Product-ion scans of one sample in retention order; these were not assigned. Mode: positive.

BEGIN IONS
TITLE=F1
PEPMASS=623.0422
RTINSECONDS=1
540.0058 100
477.9891 38
558.0176 29
475.9943 20
393.9706 18
455.9866 16
541.0078 15
413.9765 10
415.9717 10
331.9525 9
289.9392 6
478.9872 5
END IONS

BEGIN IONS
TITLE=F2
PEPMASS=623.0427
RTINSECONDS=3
540.0064 100
477.9889 38
558.0150 34
475.9925 20
393.9686 17
455.9870 14
541.0070 14
415.9721 11
413.9758 10
331.9549 9
457.9818 7
END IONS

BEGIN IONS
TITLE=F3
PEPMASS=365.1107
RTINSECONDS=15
203.0520 100
305.0846 19
END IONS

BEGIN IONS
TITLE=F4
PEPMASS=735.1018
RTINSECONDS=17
114.0650 100
118.0849 81
622.0303 26
101.0586 21
100.0754 8
115.0649 5
644.0157 4
END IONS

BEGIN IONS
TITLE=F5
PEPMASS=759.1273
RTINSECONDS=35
622.0278 100
121.0638 35
138.0897 19
623.0322 15
624.0352 3
139.0929 2
END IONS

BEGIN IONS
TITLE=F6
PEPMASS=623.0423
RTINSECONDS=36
540.0062 100
477.9891 35
558.0172 30
455.9855 20
475.9938 19
393.9709 19
413.9772 11
541.0087 11
415.9727 9
331.9508 7
351.9573 6
END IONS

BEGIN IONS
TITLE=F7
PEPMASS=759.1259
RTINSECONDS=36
622.0294 100
121.0634 37
138.0899 19
623.0322 17
122.0676 3
739.9578 2
624.0278 2
END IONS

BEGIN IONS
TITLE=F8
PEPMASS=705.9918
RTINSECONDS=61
644.0109 100
705.9836 24
645.0131 18
622.0266 6
86.0955 5
END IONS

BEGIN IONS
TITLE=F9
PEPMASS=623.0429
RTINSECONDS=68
540.0049 100
477.9876 36
558.0165 35
393.9701 19
475.9928 16
455.9871 14
415.9722 12
541.0112 9
331.9536 9
413.9749 8
351.9574 6
478.9863 6
333.9472 5
289.9392 5
END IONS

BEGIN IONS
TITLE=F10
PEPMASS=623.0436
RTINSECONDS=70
540.0056 100
477.9883 34
558.0145 32
455.9870 23
475.9915 16
393.9687 15
541.0070 13
413.9745 12
415.9713 11
289.9445 8
457.9831 7
351.9597 7
331.9532 6
478.9860 5
END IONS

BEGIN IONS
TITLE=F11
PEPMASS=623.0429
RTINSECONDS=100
540.0057 100
477.9890 35
558.0165 35
475.9924 21
455.9852 14
413.9783 13
415.9717 13
393.9712 13
541.0088 10
331.9519 10
457.9843 5
289.9395 5
351.9582 5
373.9656 5
END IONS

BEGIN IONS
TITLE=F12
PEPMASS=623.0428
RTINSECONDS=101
540.0068 100
477.9896 34
558.0178 31
475.9927 19
455.9871 19
393.9712 17
415.9734 16
541.0070 14
413.9760 11
289.9392 7
331.9506 7
478.9872 6
457.9844 5
351.9616 5
END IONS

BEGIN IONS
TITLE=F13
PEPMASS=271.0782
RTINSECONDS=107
140.0153 100
96.0436 22
84.9594 16
149.0072 6
141.0138 5
112.0238 5
166.0264 5
142.0146 4
END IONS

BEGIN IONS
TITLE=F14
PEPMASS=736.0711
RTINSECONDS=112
644.0119 100
115.0343 12
645.0101 11
622.0197 6
643.9321 4
588.6890 4
END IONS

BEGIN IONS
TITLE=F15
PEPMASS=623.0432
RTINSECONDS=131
540.0058 100
477.9904 33
558.0159 30
475.9940 17
455.9858 16
393.9695 14
415.9712 11
541.0079 11
413.9783 10
289.9438 6
351.9584 6
457.9879 6
331.9512 6
559.0262 6
END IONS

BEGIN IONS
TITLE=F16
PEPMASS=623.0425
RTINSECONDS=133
540.0062 100
477.9891 36
558.0148 30
455.9882 20
393.9705 15
475.9928 14
413.9760 11
541.0096 11
331.9491 8
415.9722 8
351.9560 5
333.9501 5
457.9798 5
END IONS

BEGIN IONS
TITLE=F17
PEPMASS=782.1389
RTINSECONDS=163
144.0795 100
161.1056 27
145.0826 12
622.0281 7
157.0807 7
162.1113 5
623.0157 4
624.0378 4
END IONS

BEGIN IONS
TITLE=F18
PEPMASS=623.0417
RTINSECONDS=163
540.0063 100
477.9897 33
558.0165 30
475.9950 16
413.9776 15
393.9705 15
455.9850 14
415.9734 13
541.0062 12
331.9530 8
351.9571 6
END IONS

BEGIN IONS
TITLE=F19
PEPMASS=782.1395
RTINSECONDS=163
144.0798 100
161.1053 35
622.0283 19
145.0828 6
162.1076 5
623.0211 5
157.0802 5
662.7715 3
325.6511 2
END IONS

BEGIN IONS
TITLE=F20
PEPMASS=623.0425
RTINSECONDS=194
540.0062 100
477.9884 41
558.0185 27
475.9943 19
455.9891 17
393.9710 15
541.0082 15
415.9738 12
413.9755 12
351.9590 7
478.9850 7
331.9535 7
457.9853 7
289.9427 5
END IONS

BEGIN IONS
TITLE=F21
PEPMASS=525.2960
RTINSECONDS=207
203.1001 100
183.1462 47
END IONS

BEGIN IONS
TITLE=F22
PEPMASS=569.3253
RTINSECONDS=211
338.9972 100
END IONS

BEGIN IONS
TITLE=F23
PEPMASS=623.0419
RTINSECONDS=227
623.0331 100
540.0070 80
558.0172 25
477.9910 24
393.9691 14
475.9924 13
455.9876 12
413.9753 9
541.0087 9
331.9534 8
415.9728 6
351.9604 5
395.9631 4
457.9877 4
END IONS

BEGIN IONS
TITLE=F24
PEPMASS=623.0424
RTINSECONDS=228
540.0063 100
558.0157 35
477.9874 30
415.9720 17
475.9952 16
393.9695 15
455.9904 13
413.9737 12
541.0084 12
331.9524 11
351.9570 6
289.9420 5
END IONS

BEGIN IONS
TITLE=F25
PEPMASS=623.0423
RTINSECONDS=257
540.0065 100
477.9884 33
558.0186 29
475.9922 20
455.9880 17
393.9695 16
415.9693 11
413.9717 10
331.9507 9
559.0209 8
541.0079 7
351.9594 5
457.9799 4
END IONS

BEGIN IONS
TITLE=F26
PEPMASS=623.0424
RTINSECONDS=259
540.0056 100
477.9876 35
558.0145 27
475.9937 17
455.9873 17
393.9709 15
541.0083 13
413.9772 11
415.9733 11
331.9521 7
395.9689 6
351.9580 5
457.9879 5
289.9424 5
END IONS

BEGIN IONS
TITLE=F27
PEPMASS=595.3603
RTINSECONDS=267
344.1680 100
345.1747 49
343.1646 45
346.1687 19
592.3203 18
470.2667 17
467.2303 12
469.2415 10
468.2400 8
593.3202 5
591.3163 3
159.0896 3
END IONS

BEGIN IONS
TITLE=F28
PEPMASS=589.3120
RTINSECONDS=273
343.1635 100
344.1671 26
464.2137 8
465.2240 6
587.2988 5
345.1654 4
90.9742 4
467.2490 4
162.9201 4
466.2301 4
462.2048 4
404.1952 3
412.8228 3
587.2619 3
END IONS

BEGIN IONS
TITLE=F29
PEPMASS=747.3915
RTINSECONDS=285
355.2628 100
373.2747 62
356.2666 39
129.0534 8
391.2741 8
374.2835 7
601.1749 7
357.2662 6
546.8188 5
401.9366 5
END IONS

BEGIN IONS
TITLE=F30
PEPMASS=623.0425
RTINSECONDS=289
540.0059 100
477.9889 45
558.0142 28
455.9856 17
475.9934 15
393.9718 14
331.9543 11
413.9760 10
541.0029 9
415.9711 9
457.9840 8
351.9591 5
289.9420 5
395.9670 5
END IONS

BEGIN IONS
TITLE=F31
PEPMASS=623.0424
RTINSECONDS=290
540.0049 100
477.9887 37
558.0145 32
393.9676 21
475.9924 20
455.9860 16
415.9686 15
541.0066 13
413.9742 10
351.9613 9
331.9537 8
478.9878 7
125.9906 6
457.9850 6
END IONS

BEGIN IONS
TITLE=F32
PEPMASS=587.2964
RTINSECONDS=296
462.2009 100
463.2073 70
464.2143 27
419.2194 23
404.1946 19
390.1820 14
360.2049 12
346.1904 11
465.2210 10
344.1713 8
331.1646 8
405.1913 8
420.2210 6
391.1856 6
END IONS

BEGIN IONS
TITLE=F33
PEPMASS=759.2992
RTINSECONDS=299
583.2553 100
584.2584 39
741.2866 19
297.1222 16
585.2592 12
742.2759 11
473.1636 8
298.1230 5
679.2646 4
299.1374 4
158.9632 4
84.0454 4
300.1417 3
523.2368 3
END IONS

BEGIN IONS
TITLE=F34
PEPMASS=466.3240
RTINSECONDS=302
337.2508 100
412.2831 82
227.1427 49
209.1307 47
213.1627 44
319.2394 44
199.1468 36
227.1781 29
413.2874 27
158.0807 27
338.2525 23
145.1005 21
225.1632 17
211.1476 16
END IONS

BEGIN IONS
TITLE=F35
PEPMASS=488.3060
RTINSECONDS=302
413.2642 100
470.2837 78
471.3004 23
99.9870 20
98.0208 17
END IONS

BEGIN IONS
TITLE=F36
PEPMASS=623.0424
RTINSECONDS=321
540.0059 100
558.0147 34
477.9880 29
455.9890 18
393.9708 17
475.9919 14
541.0076 13
413.9772 11
415.9696 10
331.9492 7
351.9600 7
457.9886 5
478.9887 5
291.9359 5
END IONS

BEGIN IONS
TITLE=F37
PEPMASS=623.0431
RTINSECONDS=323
540.0065 100
477.9905 45
558.0151 35
455.9837 20
393.9718 19
475.9940 18
415.9740 15
413.9745 15
541.0110 12
331.9527 11
353.9559 7
351.9616 6
478.9874 6
457.9802 5
END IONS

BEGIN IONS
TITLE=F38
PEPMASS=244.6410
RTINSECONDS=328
224.1217 100
206.1104 58
105.0681 55
215.1188 53
170.0756 52
97.9661 49
107.0842 47
233.1281 44
81.0704 33
95.0854 26
197.1043 24
93.0704 24
169.0672 22
157.1003 20
END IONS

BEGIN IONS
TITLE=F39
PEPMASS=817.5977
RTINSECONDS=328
355.2623 100
373.2734 92
374.2766 30
356.2666 25
337.2527 4
245.1511 3
357.2671 3
375.2831 3
391.2866 3
END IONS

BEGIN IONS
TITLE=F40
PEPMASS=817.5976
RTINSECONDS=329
373.2724 100
355.2628 83
374.2750 28
356.2676 25
391.2797 7
357.2659 5
337.2518 4
355.2186 3
375.2835 3
319.2328 2
338.2506 2
407.2067 2
END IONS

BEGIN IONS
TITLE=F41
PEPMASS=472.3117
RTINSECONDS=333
454.2895 100
416.2846 29
END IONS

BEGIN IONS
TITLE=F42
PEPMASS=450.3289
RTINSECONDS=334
339.2668 100
414.2991 84
201.1624 76
321.2550 65
215.1786 49
340.2717 44
158.0805 39
107.0848 37
149.1320 37
147.1156 34
175.1473 33
135.1163 32
211.1491 31
159.1149 31
END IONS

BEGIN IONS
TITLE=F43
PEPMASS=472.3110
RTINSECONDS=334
454.2902 100
98.0214 47
455.2992 46
396.2812 30
397.2671 29
470.2907 24
396.0847 24
END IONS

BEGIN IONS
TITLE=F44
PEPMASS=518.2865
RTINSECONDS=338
467.2662 100
431.2457 64
449.2578 43
413.2332 38
395.2273 28
468.2673 23
432.2481 19
450.2598 14
414.2515 12
396.2224 6
451.2703 5
471.2838 4
469.2730 4
END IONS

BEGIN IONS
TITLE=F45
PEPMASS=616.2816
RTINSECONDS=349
413.2378 100
540.0094 61
511.2030 45
493.1911 38
395.2260 36
195.9571 32
455.9959 23
154.9324 19
558.0196 18
414.2426 17
494.1980 17
475.9907 15
281.1073 12
433.4868 12
END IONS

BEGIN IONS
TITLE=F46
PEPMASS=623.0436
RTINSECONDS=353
540.0060 100
477.9897 40
558.0167 27
475.9952 23
393.9697 23
455.9886 19
415.9721 12
541.0045 10
331.9534 8
413.9784 8
478.9862 7
289.9411 7
351.9575 6
269.9373 6
END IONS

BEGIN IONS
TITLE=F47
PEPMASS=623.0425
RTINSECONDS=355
540.0052 100
477.9888 33
558.0166 29
475.9948 19
413.9762 17
455.9876 15
393.9711 14
415.9720 11
541.0110 11
331.9505 9
351.9582 9
457.9839 7
287.9444 5
289.9467 5
END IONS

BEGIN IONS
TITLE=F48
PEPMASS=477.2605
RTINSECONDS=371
449.2564 100
431.2460 73
413.2372 27
450.2581 24
432.2527 21
467.2661 18
451.2617 12
395.2292 8
396.2321 6
433.2437 5
414.2383 5
435.2304 4
468.2719 4
415.2327 4
END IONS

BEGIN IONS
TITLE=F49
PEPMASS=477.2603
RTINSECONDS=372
449.2576 100
431.2462 87
450.2586 29
413.2343 24
467.2667 21
395.2211 20
432.2454 19
396.2342 6
451.2656 5
433.2468 4
414.2371 4
415.2404 3
435.2400 2
453.2518 2
END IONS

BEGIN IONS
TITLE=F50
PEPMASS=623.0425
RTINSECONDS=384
540.0042 100
477.9884 40
558.0152 36
475.9960 19
455.9849 19
413.9791 13
541.0102 13
393.9698 12
331.9576 11
415.9688 9
351.9587 8
329.9558 5
352.9399 5
END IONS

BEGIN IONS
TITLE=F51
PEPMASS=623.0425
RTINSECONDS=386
540.0047 100
477.9887 33
558.0168 25
455.9879 14
393.9695 14
475.9911 12
413.9773 10
541.0112 9
331.9541 7
415.9707 7
351.9584 6
457.9800 6
289.9427 4
391.9760 4
END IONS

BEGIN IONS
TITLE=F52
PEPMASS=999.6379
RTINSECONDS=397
437.3047 100
438.3064 43
235.1295 37
481.2973 34
455.3151 30
953.6171 22
453.3010 22
439.3157 22
482.2981 20
419.2927 20
409.3120 19
201.1607 19
392.3072 18
456.3217 17
END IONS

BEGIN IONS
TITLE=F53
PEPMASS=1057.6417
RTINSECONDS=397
311.1475 100
END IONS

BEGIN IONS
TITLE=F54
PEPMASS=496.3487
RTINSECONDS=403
184.0718 100
104.1070 46
185.0752 16
86.0937 11
125.0001 8
313.2704 5
478.3297 4
314.2782 3
329.1581 3
166.0585 3
258.1058 3
END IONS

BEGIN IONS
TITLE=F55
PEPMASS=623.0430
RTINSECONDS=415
540.0052 100
477.9887 38
558.0167 27
475.9926 20
455.9890 19
393.9686 18
541.0088 15
351.9570 12
413.9758 11
415.9746 11
331.9545 7
476.9949 5
309.9455 5
559.0178 5
END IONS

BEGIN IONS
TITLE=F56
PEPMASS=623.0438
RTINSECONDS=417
540.0056 100
558.0186 33
477.9899 32
393.9697 17
475.9943 15
455.9847 13
413.9762 11
541.0127 10
415.9698 8
331.9531 6
351.9592 6
457.9781 6
478.9869 5
416.9544 5
END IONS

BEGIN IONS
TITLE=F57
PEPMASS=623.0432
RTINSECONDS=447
540.0054 100
477.9886 31
558.0166 28
475.9955 19
393.9694 18
455.9858 16
541.0115 12
413.9738 11
331.9590 9
415.9691 9
351.9587 9
457.9815 8
478.9894 5
395.9612 5
END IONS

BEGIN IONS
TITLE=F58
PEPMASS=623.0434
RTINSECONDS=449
540.0048 100
477.9866 32
558.0145 25
475.9913 18
455.9880 15
393.9709 14
541.0109 12
415.9697 10
413.9749 10
331.9537 8
351.9593 7
478.9884 6
333.9467 4
END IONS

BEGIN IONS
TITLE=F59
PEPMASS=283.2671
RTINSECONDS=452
107.0842 100
93.0689 96
95.0855 92
81.0690 87
83.0851 84
69.0702 67
97.0638 64
79.0538 55
97.1009 50
109.0999 48
121.0999 45
135.1163 44
91.0546 40
67.0539 39
END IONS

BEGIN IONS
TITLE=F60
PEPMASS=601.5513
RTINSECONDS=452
265.2509 100
283.2614 71
247.2411 67
149.1320 22
284.2681 22
266.2530 21
135.1155 20
139.1101 20
177.1611 13
153.1251 13
83.0859 12
111.0781 12
143.1055 12
171.1382 11
END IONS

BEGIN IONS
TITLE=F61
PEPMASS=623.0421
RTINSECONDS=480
623.0328 100
540.0066 71
477.9873 28
558.0161 23
475.9930 13
393.9691 12
541.0048 9
455.9890 9
413.9803 7
415.9729 7
351.9614 6
331.9572 5
289.9414 4
457.9762 3
END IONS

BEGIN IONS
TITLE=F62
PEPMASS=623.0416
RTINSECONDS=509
540.0067 100
558.0159 37
477.9905 34
475.9940 23
455.9886 16
415.9722 14
393.9690 14
541.0084 11
331.9530 10
413.9753 8
478.9924 7
351.9591 7
457.9804 5
353.9536 5
END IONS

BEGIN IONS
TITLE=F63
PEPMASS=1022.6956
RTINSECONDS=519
685.4536 100
686.4517 51
554.3508 29
582.4111 27
681.4795 23
1004.6567 22
697.4465 17
909.6006 16
667.4451 16
328.1865 14
441.2750 14
536.4166 14
864.6081 13
481.2484 13
END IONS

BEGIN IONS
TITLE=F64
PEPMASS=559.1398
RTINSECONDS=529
165.0883 100
END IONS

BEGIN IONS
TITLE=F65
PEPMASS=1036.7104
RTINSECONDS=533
685.4509 100
1018.6864 23
923.6052 19
596.4368 18
924.6186 17
465.3296 14
677.4763 13
1019.6815 13
686.4509 10
554.3596 10
227.1737 10
370.2536 10
667.4278 10
687.4653 10
END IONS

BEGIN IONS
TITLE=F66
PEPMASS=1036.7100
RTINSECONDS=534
685.4512 100
686.4557 49
1018.6770 20
441.2693 17
923.6157 15
596.4240 14
695.4954 12
687.4550 11
1019.6808 11
1008.6930 11
459.2866 10
677.4877 9
810.5323 9
578.4199 8
END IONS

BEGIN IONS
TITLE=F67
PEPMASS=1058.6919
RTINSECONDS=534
209.0759 100
END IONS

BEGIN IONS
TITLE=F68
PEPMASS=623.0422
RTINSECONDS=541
623.0333 100
540.0052 77
477.9880 32
558.0148 23
393.9697 15
475.9915 14
331.9527 12
455.9849 10
415.9683 10
541.0045 10
413.9734 7
351.9612 7
457.9894 5
478.9862 4
END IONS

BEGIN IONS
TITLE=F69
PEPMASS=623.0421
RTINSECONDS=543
540.0054 100
477.9898 34
558.0127 26
455.9897 21
475.9920 15
393.9681 13
413.9773 11
415.9722 11
541.0080 11
331.9522 10
291.9393 7
351.9594 7
457.9848 6
395.9641 6
END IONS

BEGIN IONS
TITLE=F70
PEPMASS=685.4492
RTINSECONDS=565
184.8938 100
117.0888 89
90.9729 76
343.1778 62
END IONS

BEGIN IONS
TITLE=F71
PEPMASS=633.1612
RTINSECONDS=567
300.0604 100
301.0548 87
356.0660 80
431.0834 79
358.0706 67
375.0971 67
242.8544 62
80.9414 59
357.0570 56
195.0586 55
286.0057 55
225.0597 54
117.9589 52
299.0580 51
END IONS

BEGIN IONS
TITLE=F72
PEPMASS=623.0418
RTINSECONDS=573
540.0052 100
477.9893 46
558.0153 29
475.9932 20
415.9719 15
413.9760 13
393.9713 12
541.0109 12
455.9882 11
331.9519 11
351.9570 11
457.9873 6
125.9892 5
478.9772 5
END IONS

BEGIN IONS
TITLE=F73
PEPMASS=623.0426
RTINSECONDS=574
540.0058 100
477.9888 38
558.0167 26
393.9709 16
475.9954 13
455.9848 11
415.9722 10
541.0067 9
413.9780 6
351.9620 6
559.0159 6
289.9400 5
353.9573 4
END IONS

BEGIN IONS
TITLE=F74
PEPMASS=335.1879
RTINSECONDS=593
83.0851 100
107.0843 73
93.0693 71
97.1013 69
95.0839 66
121.0999 65
69.0706 55
135.1155 52
100.0752 50
81.0688 46
97.0638 44
109.1011 43
149.1318 41
79.0539 38
END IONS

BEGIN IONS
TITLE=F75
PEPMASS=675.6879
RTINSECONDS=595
338.3405 100
321.3141 32
339.3431 24
322.3206 9
303.3036 8
135.1159 7
114.0898 5
184.1686 4
123.1145 4
97.1011 4
112.1194 4
125.1286 3
340.3456 3
128.1077 3
END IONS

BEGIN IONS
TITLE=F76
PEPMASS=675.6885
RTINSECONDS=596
338.3416 100
321.3130 32
339.3422 24
303.3041 20
97.1008 12
111.1156 12
135.1164 7
163.1480 7
109.1002 6
142.1213 6
121.0988 6
322.3232 5
212.1970 5
181.1537 5
END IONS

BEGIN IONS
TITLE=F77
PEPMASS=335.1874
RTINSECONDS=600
83.0855 100
69.0699 80
97.0645 70
95.0849 70
135.1144 63
121.1003 63
97.1003 57
79.0545 47
93.0688 42
107.0849 36
109.1001 36
100.0757 34
128.1053 30
111.1150 29
END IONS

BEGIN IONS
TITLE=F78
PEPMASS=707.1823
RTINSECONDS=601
352.7994 100
190.9020 95
284.8097 92
184.8848 82
300.0589 70
355.0736 70
361.1797 70
239.1257 69
END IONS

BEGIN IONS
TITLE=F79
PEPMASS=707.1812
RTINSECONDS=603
355.0653 100
433.0869 60
356.0762 59
284.8091 51
341.1536 51
223.0591 50
357.0619 45
373.0929 44
367.1679 41
285.0081 38
343.0080 38
123.0410 37
80.9460 36
358.0670 34
END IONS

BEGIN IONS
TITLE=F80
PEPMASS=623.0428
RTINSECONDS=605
540.0054 100
477.9895 36
558.0140 28
455.9859 16
413.9800 15
475.9960 15
393.9688 14
541.0055 11
331.9521 10
351.9581 8
415.9734 8
478.9865 6
391.9698 5
125.9896 5
END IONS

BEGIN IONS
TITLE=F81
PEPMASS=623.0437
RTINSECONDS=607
540.0061 100
477.9909 42
558.0173 30
475.9925 19
393.9667 15
415.9747 15
455.9854 15
541.0057 13
413.9781 10
331.9529 8
478.9908 7
125.9922 5
457.9761 5
END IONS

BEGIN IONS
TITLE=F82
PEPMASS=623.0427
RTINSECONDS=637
540.0059 100
477.9886 42
558.0154 31
455.9862 24
331.9538 17
475.9924 16
413.9801 15
415.9726 15
393.9681 15
541.0145 12
478.9933 9
353.9462 6
289.9412 5
373.9634 5
END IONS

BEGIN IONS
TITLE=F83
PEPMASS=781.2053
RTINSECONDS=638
297.0794 100
107.9663 98
373.0903 87
356.0763 80
342.7718 77
80.9486 74
211.0577 72
421.2209 72
325.1637 70
430.0881 67
END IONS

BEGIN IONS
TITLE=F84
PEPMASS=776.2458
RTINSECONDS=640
355.0674 100
371.1010 56
356.0690 43
223.0606 38
359.0276 32
430.0882 30
357.0656 22
299.0605 21
225.0442 17
281.0474 16
429.0821 16
300.0620 16
297.0836 14
341.0163 13
END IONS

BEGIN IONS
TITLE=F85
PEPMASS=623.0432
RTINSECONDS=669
540.0067 100
477.9883 45
558.0198 38
455.9809 19
415.9710 17
475.9930 16
413.9789 14
393.9672 13
541.0106 12
331.9495 10
158.9628 9
457.9817 9
395.9635 7
373.9663 6
END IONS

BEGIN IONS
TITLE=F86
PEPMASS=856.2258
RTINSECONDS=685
374.0940 100
158.9614 82
216.9182 64
218.9228 59
357.0684 57
371.1032 55
373.0971 52
299.0653 46
808.7273 45
358.0768 43
447.1111 43
226.9427 38
342.7718 38
END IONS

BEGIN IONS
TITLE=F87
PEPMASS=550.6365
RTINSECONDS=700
90.9749 100
348.9756 97
80.9467 96
223.1036 74
283.1161 70
323.1454 64
189.0469 63
295.0404 63
245.9581 61
275.1506 58
END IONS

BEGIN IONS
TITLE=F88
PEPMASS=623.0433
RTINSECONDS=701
540.0030 100
558.0135 40
475.9940 39
477.9919 35
393.9650 22
455.9869 21
415.9698 17
541.0051 16
353.9551 15
331.9497 13
413.9726 12
559.0115 12
289.9413 11
216.9137 8
END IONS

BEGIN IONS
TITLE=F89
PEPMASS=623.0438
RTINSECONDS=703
540.0054 100
477.9874 45
558.0166 23
415.9634 16
90.9763 13
393.9688 13
475.9890 11
455.9880 11
413.9707 9
226.9491 9
331.9580 7
289.9413 7
351.9566 7
541.0066 7
END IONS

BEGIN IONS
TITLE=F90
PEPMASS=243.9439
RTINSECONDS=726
124.0857 100
148.0860 22
107.0585 12
165.1070 8
66.0344 5
END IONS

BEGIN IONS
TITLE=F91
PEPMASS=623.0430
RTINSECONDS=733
540.0028 100
558.0174 45
477.9901 35
455.9865 24
90.9747 23
393.9756 19
475.9926 16
158.9611 15
80.9473 13
287.9471 10
200.9503 10
478.9852 10
212.9155 9
457.9831 9
END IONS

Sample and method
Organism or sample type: Homo sapiens
Acquired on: maXis
Run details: clinical group: Crohn's disease; material: feces
Dataset: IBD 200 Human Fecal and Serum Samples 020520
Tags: human, fecal, IBD
